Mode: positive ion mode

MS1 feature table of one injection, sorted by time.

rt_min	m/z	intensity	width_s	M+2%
17.37	655.578	4.1e1	7	-
17.37	521.469	2.9e1	5	-
17.38	704.687	5.3e1	7	-
17.38	551.526	4.5e1	5	-
17.38	570.579	3.8e1	10	-
17.38	507.456	2.9e1	5	-
17.38	533.473	2.6e1	4	-
17.38	693.465	1.8e1	3	-
17.38	555.434	1.7e1	6	-
17.38	747.721	1.5e1	3	-
17.39	631.586	5.7e1	7	-
17.39	581.560	5.6e1	6	-
17.39	690.678	5.2e1	7	-
17.39	601.535	5.1e1	17	-
17.39	543.451	3.7e1	11	-
17.39	429.310	3.4e1	4	-
17.39	380.337	2.8e1	7	-
17.39	689.554	2.0e1	5	-
17.39	493.456	1.7e1	7	-
17.39	562.531	5.6e1	3	-
17.39	694.689	4.1e1	6	-
17.39	675.641	3.5e1	8	-
17.39	508.477	3.4e1	3	-
17.39	443.327	2.9e1	3	-
17.40	567.558	5.4e1	2	-
17.40	668.615	4.9e1	6	-
17.40	629.565	4.9e1	19	-
17.40	641.570	4.3e1	9	-
17.40	526.535	4.1e1	5	-
17.40	535.479	3.3e1	5	-
17.40	217.102	3.2e1	8	-
17.40	525.503	3.2e1	8	-
17.40	555.564	3.1e1	5	-
17.40	480.449	1.6e1	11	-
17.41	573.486	4.2e1	4	-
17.41	685.631	3.5e1	5	-
17.41	546.497	3.3e1	5	-
17.41	498.504	3.0e1	7	-
17.41	713.676	1.9e1	3	-
17.42	672.623	4.9e1	5	-
